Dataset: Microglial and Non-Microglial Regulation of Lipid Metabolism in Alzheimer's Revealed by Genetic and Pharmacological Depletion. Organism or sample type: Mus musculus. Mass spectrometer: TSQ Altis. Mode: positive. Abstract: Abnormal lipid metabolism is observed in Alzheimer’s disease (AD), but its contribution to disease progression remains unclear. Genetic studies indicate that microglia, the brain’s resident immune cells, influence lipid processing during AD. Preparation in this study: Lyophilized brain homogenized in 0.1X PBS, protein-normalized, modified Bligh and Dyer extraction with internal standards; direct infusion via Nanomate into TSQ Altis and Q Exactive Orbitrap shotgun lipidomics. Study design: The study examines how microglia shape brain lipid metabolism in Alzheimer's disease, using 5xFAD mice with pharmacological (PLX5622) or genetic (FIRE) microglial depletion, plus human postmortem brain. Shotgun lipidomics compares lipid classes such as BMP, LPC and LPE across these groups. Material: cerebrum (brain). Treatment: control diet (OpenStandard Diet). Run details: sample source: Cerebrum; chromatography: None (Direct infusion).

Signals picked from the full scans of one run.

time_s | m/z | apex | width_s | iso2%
334 | 894.7 | 2.3e5 | 2 | -
334 | 675.4 | 2.2e5 | 5 | -
334 | 779.4 | 1.5e5 | 7 | -
335 | 913.8 | 2.9e5 | 4 | -
335 | 913.2 | 2.2e5 | 5 | -
335 | 637.4 | 2.1e5 | 6 | -
335 | 635.6 | 1.9e5 | 3 | -
335 | 750.1 | 1.7e5 | 10 | -
335 | 874.6 | 1.6e5 | 4 | -
335 | 634.8 | 1.6e5 | 4 | -
336 | 603.4 | 5.6e5 | 3 | -
336 | 764.5 | 5.1e5 | 10 | -
336 | 602.5 | 3.9e5 | 3 | -
336 | 796.6 | 3.8e5 | 13 | -
336 | 866.5 | 3.1e5 | 5 | -
336 | 780.3 | 2.6e5 | 5 | -
336 | 604.1 | 2.2e5 | 7 | -
337 | 710.5 | 3.7e5 | 4 | -
337 | 711.5 | 3.0e5 | 3 | -
337 | 713.5 | 1.6e5 | 12 | -
337 | 999.4 | 1.4e5 | 3 | -
337 | 765.6 | 9.6e5 | 8 | -
337 | 764.6 | 5.4e5 | 8 | -
337 | 839.7 | 4.4e5 | 3 | -
337 | 763.5 | 2.7e5 | 6 | -
337 | 800.6 | 2.6e5 | 8 | -
337 | 685.5 | 1.5e5 | 6 | -
338 | 625.3 | 3.0e5 | 5 | -
338 | 627.6 | 2.9e5 | 4 | -
338 | 757.6 | 2.8e5 | 3 | -
338 | 978.1 | 1.6e5 | 3 | -
338 | 626.7 | 1.6e5 | 6 | -
338 | 976.4 | 1.5e5 | 3 | -
338 | 886.7 | 1.5e5 | 5 | -
338 | 630.6 | 1.4e5 | 4 | -
339 | 790.6 | 7.7e5 | 10 | -
339 | 697.4 | 2.0e5 | 4 | -
339 | 698.5 | 1.7e5 | 6 | -
339 | 699.3 | 1.6e5 | 8 | -
339 | 930.5 | 1.6e5 | 6 | -
340 | 742.6 | 4.1e5 | 3 | -
340 | 696.4 | 2.5e5 | 6 | -
340 | 867.7 | 2.0e5 | 8 | -
340 | 745.5 | 1.9e5 | 15 | -
340 | 947.5 | 1.5e5 | 3 | -
340 | 600.8 | 1.4e5 | 8 | -
341 | 792.6 | 9.7e5 | 8 | -
341 | 750.6 | 1.8e5 | 9 | -
341 | 948.9 | 1.8e5 | 3 | -
341 | 950.6 | 1.7e5 | 3 | -
341 | 619.4 | 1.6e5 | 6 | -
341 | 865.9 | 1.4e5 | 9 | -
341 | 623.4 | 1.3e5 | 10 | -
341 | 840.6 | 1.3e6 | 3 | -
341 | 673.5 | 1.8e5 | 5 | -
341 | 709.4 | 1.7e5 | 8 | -
341 | 846.3 | 1.6e5 | 10 | -
341 | 711.1 | 1.6e5 | 7 | -
341 | 639.4 | 1.6e5 | 6 | -
341 | 638.4 | 1.5e5 | 5 | -
342 | 832.6 | 4.3e5 | 8 | -
342 | 699.5 | 3.0e5 | 3 | -
342 | 700.4 | 2.9e5 | 6 | -
342 | 916.1 | 1.8e5 | 2 | -
342 | 697.8 | 1.7e5 | 3 | -
342 | 698.7 | 1.7e5 | 5 | -
342 | 917.6 | 1.5e5 | 6 | -
343 | 848.6 | 4.3e5 | 5 | -
343 | 715.7 | 3.9e5 | 5 | -
343 | 717.5 | 3.2e5 | 3 | -
343 | 878.0 | 1.9e5 | 3 | -
343 | 760.1 | 1.7e5 | 6 | -
343 | 878.7 | 1.5e5 | 6 | -
344 | 787.6 | 3.5e5 | 3 | -
344 | 649.4 | 2.2e5 | 5 | -
344 | 648.4 | 2.2e5 | 3 | -
344 | 647.4 | 2.1e5 | 3 | -
344 | 869.7 | 2.0e5 | 4 | -
344 | 650.5 | 1.7e5 | 4 | -
344 | 868.9 | 1.6e5 | 6 | -
344 | 941.5 | 1.5e5 | 5 | -
345 | 629.4 | 4.4e5 | 3 | -
345 | 834.6 | 3.6e5 | 7 | -
345 | 835.6 | 3.4e5 | 5 | -
345 | 704.5 | 2.9e5 | 3 | -
345 | 703.8 | 2.1e5 | 5 | -
345 | 898.7 | 2.0e5 | 5 | -
345 | 897.9 | 1.9e5 | 3 | -
345 | 971.6 | 1.7e5 | 6 | -
345 | 792.1 | 4.5e5 | 7 | -
345 | 803.6 | 4.0e5 | 4 | -
345 | 669.4 | 4.0e5 | 3 | -
345 | 802.6 | 3.4e5 | 5 | -
345 | 845.8 | 2.1e5 | 10 | -
345 | 628.5 | 1.5e5 | 6 | -
345 | 897.1 | 1.4e5 | 4 | -
346 | 795.6 | 9.7e5 | 5 | -
346 | 621.4 | 2.9e5 | 4 | -
346 | 720.1 | 2.2e5 | 6 | -
346 | 876.5 | 1.9e5 | 6 | -
346 | 719.4 | 1.8e5 | 3 | -
346 | 721.0 | 1.8e5 | 4 | -
346 | 722.0 | 1.8e5 | 7 | -
346 | 877.4 | 1.7e5 | 11 | -
346 | 747.2 | 1.4e5 | 6 | -
347 | 631.5 | 4.4e5 | 7 | -
347 | 805.6 | 3.9e5 | 6 | -
347 | 906.3 | 1.5e5 | 3 | -
348 | 659.5 | 3.7e5 | 3 | -
348 | 942.1 | 2.0e5 | 6 | -
348 | 864.5 | 1.4e5 | 10 | -
349 | 821.7 | 3.6e5 | 4 | -
349 | 726.6 | 2.6e5 | 3 | -
349 | 727.6 | 2.3e5 | 6 | -
349 | 653.5 | 1.6e5 | 5 | -
349 | 650.4 | 1.6e5 | 5 | -
349 | 648.5 | 1.5e5 | 3 | -
349 | 927.5 | 1.5e5 | 7 | -
349 | 758.5 | 4.2e5 | 3 | -
349 | 669.4 | 3.3e5 | 3 | -
349 | 756.7 | 3.0e5 | 9 | -
349 | 851.4 | 1.4e5 | 6 | -
350 | 746.7 | 4.8e5 | 4 | -
350 | 745.8 | 2.4e5 | 6 | -
350 | 615.4 | 2.1e5 | 6 | -
350 | 611.4 | 2.1e5 | 3 | -
350 | 749.4 | 2.0e5 | 4 | -
350 | 751.6 | 2.0e5 | 12 | -
350 | 610.0 | 1.8e5 | 6 | -
350 | 667.5 | 1.7e5 | 5 | -
350 | 617.5 | 1.7e5 | 8 | -
350 | 968.5 | 1.3e5 | 10 | -
351 | 736.6 | 5.1e5 | 3 | -
351 | 735.6 | 3.1e5 | 3 | -
351 | 824.5 | 2.4e5 | 6 | -
351 | 823.6 | 2.3e5 | 7 | -
352 | 783.6 | 5.2e5 | 9 | -
352 | 695.5 | 4.0e5 | 5 | -
352 | 619.4 | 3.6e5 | 4 | -
352 | 826.5 | 1.7e5 | 9 | -
352 | 744.5 | 1.7e5 | 12 | -
352 | 887.0 | 1.6e5 | 9 | -
352 | 618.3 | 1.6e5 | 5 | -
352 | 888.7 | 1.6e5 | 7 | -
352 | 616.6 | 1.4e5 | 12 | -
353 | 838.5 | 4.6e5 | 5 | -
353 | 837.4 | 3.2e5 | 3 | -
353 | 836.6 | 2.6e5 | 11 | -
353 | 710.2 | 2.3e5 | 7 | -
353 | 809.7 | 1.9e5 | 4 | -
353 | 712.7 | 1.8e5 | 6 | -
353 | 712.0 | 1.8e5 | 4 | -
354 | 818.6 | 7.3e5 | 3 | -
354 | 776.5 | 2.6e5 | 19 | -
354 | 661.4 | 2.2e5 | 3 | -
354 | 732.1 | 2.0e5 | 6 | -
354 | 943.6 | 2.0e5 | 4 | -
354 | 733.6 | 1.9e5 | 5 | -
354 | 662.4 | 1.9e5 | 4 | -
354 | 844.5 | 1.5e5 | 5 | -
354 | 942.5 | 1.5e5 | 7 | -
354 | 653.2 | 1.5e5 | 6 | -
354 | 663.4 | 1.4e5 | 9 | -
354 | 697.5 | 2.7e5 | 3 | -
354 | 699.4 | 2.5e5 | 3 | -
354 | 947.6 | 1.9e5 | 3 | -
354 | 701.1 | 1.6e5 | 5 | -
354 | 946.6 | 1.5e5 | 9 | -
354 | 945.9 | 1.4e5 | 6 | -
355 | 780.6 | 7.7e5 | 10 | -
355 | 913.8 | 3.9e5 | 3 | -
355 | 708.8 | 1.9e5 | 5 | -
355 | 707.3 | 1.7e5 | 5 | -
356 | 801.6 | 5.0e5 | 3 | -
356 | 749.1 | 1.8e5 | 9 | -
356 | 963.5 | 1.6e5 | 3 | -
356 | 964.4 | 1.6e5 | 4 | -
356 | 718.6 | 1.5e5 | 7 | -
356 | 720.4 | 1.4e5 | 6 | -
357 | 687.6 | 2.5e5 | 3 | -
357 | 688.5 | 2.3e5 | 5 | -
357 | 828.1 | 1.5e5 | 9 | -
358 | 604.4 | 5.2e5 | 4 | -
358 | 779.6 | 4.2e5 | 8 | -
358 | 603.5 | 3.3e5 | 3 | -
358 | 778.6 | 3.1e5 | 6 | -
358 | 827.7 | 2.2e5 | 10 | -
358 | 715.5 | 2.2e5 | 8 | -
358 | 828.6 | 1.9e5 | 6 | -
358 | 607.4 | 1.6e5 | 4 | -
358 | 714.0 | 1.4e5 | 10 | -
358 | 738.4 | 9.1e5 | 4 | -
358 | 774.5 | 3.9e5 | 25 | -
358 | 626.3 | 1.4e5 | 4 | -
359 | 773.5 | 2.8e5 | 5 | -
359 | 719.6 | 1.7e5 | 11 | -
359 | 920.1 | 1.4e5 | 4 | -
359 | 919.2 | 1.4e5 | 6 | -
360 | 758.6 | 4.0e5 | 4 | -
360 | 757.6 | 3.2e5 | 5 | -
360 | 878.5 | 2.1e5 | 3 | -
360 | 763.5 | 2.0e5 | 5 | -
360 | 877.5 | 1.7e5 | 3 | -
360 | 759.3 | 1.7e5 | 4 | -
360 | 609.1 | 1.6e5 | 6 | -
360 | 826.4 | 1.6e5 | 9 | -
361 | 645.5 | 4.0e5 | 6 | -
361 | 829.6 | 3.1e5 | 6 | -
361 | 831.6 | 2.2e5 | 4 | -
361 | 644.6 | 2.0e5 | 3 | -
361 | 647.5 | 1.9e5 | 10 | -
361 | 898.5 | 1.8e5 | 8 | -
361 | 828.9 | 1.8e5 | 8 | -
361 | 643.6 | 1.8e5 | 4 | -
362 | 756.5 | 4.0e5 | 6 | -
362 | 822.7 | 3.0e5 | 3 | -
362 | 665.6 | 2.0e5 | 5 | -
362 | 664.8 | 1.9e5 | 4 | -
362 | 827.5 | 1.6e5 | 13 | -
362 | 607.3 | 3.3e5 | 3 | -
362 | 784.5 | 3.0e5 | 10 | -
362 | 606.4 | 2.4e5 | 4 | -
362 | 704.5 | 2.0e5 | 4 | -
362 | 744.6 | 1.6e5 | 9 | -
362 | 940.7 | 1.6e5 | 5 | -
362 | 743.8 | 1.5e5 | 4 | -
363 | 786.5 | 3.9e5 | 3 | -
363 | 866.5 | 2.6e5 | 6 | -
363 | 609.4 | 2.4e5 | 4 | -
363 | 867.1 | 2.0e5 | 5 | -
363 | 867.8 | 1.8e5 | 6 | -
363 | 607.9 | 1.7e5 | 10 | -
363 | 687.2 | 1.5e5 | 6 | -
364 | 808.6 | 3.9e5 | 3 | -
364 | 721.5 | 1.6e5 | 6 | -
365 | 695.5 | 3.7e5 | 3 | -
365 | 899.6 | 2.7e5 | 3 | -
365 | 842.6 | 2.6e5 | 10 | -
366 | 857.6 | 3.8e5 | 3 | -
366 | 709.6 | 3.5e5 | 3 | -
366 | 856.7 | 3.3e5 | 6 | -
366 | 855.8 | 3.3e5 | 5 | -
366 | 621.3 | 2.3e5 | 7 | -
366 | 711.4 | 1.8e5 | 21 | -
366 | 771.6 | 4.6e5 | 5 | -
366 | 774.2 | 3.7e5 | 7 | -
366 | 810.8 | 1.9e5 | 6 | -
366 | 746.9 | 1.8e5 | 13 | -
366 | 673.3 | 1.6e5 | 19 | -
366 | 853.5 | 1.6e5 | 6 | -
367 | 601.4 | 3.0e5 | 4 | -
367 | 779.1 | 2.7e5 | 7 | -
367 | 600.4 | 2.7e5 | 3 | -
367 | 833.6 | 2.5e5 | 9 | -
367 | 811.6 | 2.4e5 | 5 | -
367 | 651.0 | 2.3e5 | 4 | -
367 | 727.5 | 2.1e5 | 9 | -
367 | 804.2 | 1.5e5 | 11 | -
367 | 649.8 | 1.4e5 | 5 | -
367 | 890.7 | 1.4e5 | 5 | -
368 | 780.6 | 6.5e5 | 4 | -
368 | 675.6 | 2.7e5 | 4 | -
368 | 850.6 | 2.3e5 | 10 | -
368 | 677.5 | 2.3e5 | 6 | -
368 | 825.5 | 1.6e5 | 6 | -
368 | 651.6 | 1.6e5 | 7 | -
368 | 891.4 | 1.4e5 | 6 | -
369 | 692.5 | 6.2e5 | 3 | -
369 | 691.5 | 2.7e5 | 3 | -
369 | 690.7 | 2.2e5 | 5 | -
370 | 613.6 | 2.3e5 | 4 | -
370 | 876.6 | 1.8e5 | 7 | -
370 | 677.9 | 1.5e5 | 12 | -
370 | 874.6 | 1.5e5 | 3 | -
370 | 709.4 | 1.4e5 | 16 | -
370 | 615.4 | 3.3e5 | 4 | -
370 | 903.6 | 2.6e5 | 4 | -
370 | 956.8 | 2.4e5 | 8 | -
370 | 956.0 | 2.4e5 | 3 | -
370 | 617.3 | 2.2e5 | 6 | -
370 | 614.4 | 2.2e5 | 5 | -
370 | 822.5 | 2.0e5 | 15 | -
370 | 613.0 | 1.9e5 | 4 | -
370 | 958.7 | 1.6e5 | 4 | -
370 | 955.2 | 1.4e5 | 10 | -
370 | 728.0 | 1.4e5 | 3 | -
371 | 730.4 | 2.5e5 | 7 | -
371 | 729.5 | 2.3e5 | 6 | -
371 | 854.6 | 2.1e5 | 5 | -
371 | 869.2 | 1.4e5 | 3 | -
372 | 601.5 | 4.3e5 | 3 | -
372 | 899.5 | 2.7e5 | 3 | -
372 | 600.4 | 2.6e5 | 5 | -
372 | 705.9 | 1.4e5 | 15 | -
373 | 862.6 | 2.6e5 | 3 | -
373 | 863.7 | 2.4e5 | 5 | -
373 | 865.6 | 2.1e5 | 10 | -
373 | 743.6 | 2.0e5 | 5 | -
373 | 970.7 | 1.9e5 | 6 | -
373 | 625.4 | 1.4e5 | 4 | -
373 | 867.7 | 1.3e5 | 6 | -
374 | 679.4 | 5.6e5 | 4 | -
374 | 746.7 | 3.8e5 | 3 | -
374 | 696.5 | 3.0e5 | 3 | -
374 | 810.6 | 2.4e5 | 4 | -
374 | 904.5 | 1.9e5 | 9 | -
374 | 984.4 | 1.5e5 | 4 | -
374 | 699.5 | 2.4e5 | 3 | -
374 | 700.5 | 2.0e5 | 3 | -
374 | 705.4 | 1.8e5 | 6 | -
374 | 698.5 | 1.6e5 | 16 | -
374 | 676.9 | 1.6e5 | 9 | -
374 | 861.6 | 1.3e5 | 10 | -
375 | 787.5 | 4.1e5 | 3 | -
375 | 707.6 | 2.4e5 | 4 | -
376 | 722.5 | 4.2e5 | 5 | -
376 | 724.6 | 3.8e5 | 6 | -
376 | 803.7 | 3.3e5 | 5 | -
376 | 825.2 | 2.0e5 | 9 | -
376 | 902.6 | 1.9e5 | 6 | -
376 | 827.0 | 1.5e5 | 5 | -
376 | 721.7 | 1.5e5 | 4 | -
376 | 895.8 | 1.4e5 | 6 | -
377 | 779.6 | 5.8e5 | 6 | -
377 | 777.9 | 3.7e5 | 5 | -
377 | 730.6 | 3.0e5 | 4 | -
377 | 729.1 | 1.8e5 | 9 | -
377 | 729.6 | 1.7e5 | 6 | -
377 | 943.3 | 1.5e5 | 9 | -
377 | 942.3 | 1.4e5 | 4 | -
378 | 799.6 | 7.3e5 | 3 | -
378 | 897.6 | 1.8e5 | 5 | -
378 | 898.4 | 1.8e5 | 3 | -
378 | 952.3 | 1.4e5 | 5 | -
378 | 807.7 | 3.6e5 | 3 | -
378 | 913.7 | 3.1e5 | 3 | -
378 | 805.6 | 2.7e5 | 4 | -
378 | 811.6 | 2.6e5 | 3 | -
378 | 809.6 | 2.5e5 | 4 | -
378 | 810.7 | 2.5e5 | 2 | -
378 | 948.7 | 1.7e5 | 3 | -
379 | 613.6 | 1.9e5 | 5 | -
379 | 763.0 | 1.5e5 | 5 | -
379 | 882.7 | 1.4e5 | 6 | -
380 | 770.5 | 5.7e5 | 5 | -
380 | 773.6 | 3.3e5 | 4 | -
380 | 772.5 | 3.0e5 | 10 | -
380 | 651.4 | 2.6e5 | 4 | -
380 | 880.5 | 1.8e5 | 4 | -
380 | 728.3 | 1.4e5 | 4 | -
381 | 699.4 | 1.6e5 | 6 | -
381 | 732.6 | 1.5e5 | 8 | -
381 | 962.6 | 1.4e5 | 8 | -
381 | 961.7 | 1.4e5 | 5 | -
382 | 801.6 | 3.6e5 | 14 | -
382 | 864.5 | 2.4e5 | 5 | -
382 | 865.9 | 2.3e5 | 3 | -
382 | 632.5 | 1.8e5 | 3 | -
382 | 887.5 | 2.0e5 | 7 | -
382 | 888.6 | 1.9e5 | 7 | -
382 | 669.4 | 1.9e5 | 9 | -
382 | 664.5 | 1.8e5 | 5 | -
382 | 852.5 | 1.8e5 | 3 | -
382 | 889.5 | 1.8e5 | 9 | -
382 | 618.5 | 1.5e5 | 3 | -
383 | 746.6 | 4.7e5 | 4 | -
383 | 603.5 | 4.3e5 | 3 | -
383 | 723.3 | 3.6e5 | 7 | -
383 | 743.6 | 3.1e5 | 3 | -
383 | 845.4 | 2.0e5 | 7 | -
383 | 715.3 | 1.8e5 | 13 | -
383 | 602.5 | 1.7e5 | 3 | -
383 | 833.9 | 1.5e5 | 4 | -
383 | 934.1 | 1.4e5 | 8 | -
384 | 820.6 | 5.7e5 | 3 | -
384 | 723.7 | 5.6e5 | 11 | -
384 | 818.6 | 5.4e5 | 7 | -
384 | 722.4 | 3.6e5 | 5 | -
384 | 611.4 | 2.0e5 | 3 | -
384 | 610.5 | 1.7e5 | 5 | -
384 | 673.0 | 1.6e5 | 8 | -
385 | 699.4 | 2.9e5 | 3 | -
385 | 637.1 | 2.5e5 | 5 | -
385 | 837.6 | 2.4e5 | 6 | -
385 | 636.0 | 1.7e5 | 5 | -
386 | 941.6 | 2.0e5 | 5 | -
386 | 822.1 | 1.8e5 | 7 | -
386 | 940.3 | 1.6e5 | 5 | -
386 | 674.0 | 1.4e5 | 7 | -
386 | 641.4 | 1.4e5 | 17 | -
386 | 689.7 | 3.0e5 | 4 | -
386 | 688.8 | 2.5e5 | 7 | -
386 | 773.6 | 2.1e5 | 6 | -
386 | 823.4 | 1.5e5 | 8 | -
386 | 884.5 | 1.4e5 | 5 | -
386 | 636.5 | 1.4e5 | 11 | -
386 | 635.4 | 1.4e5 | 9 | -
387 | 832.6 | 5.3e5 | 4 | -
387 | 829.7 | 2.6e5 | 4 | -
387 | 603.5 | 2.2e5 | 3 | -
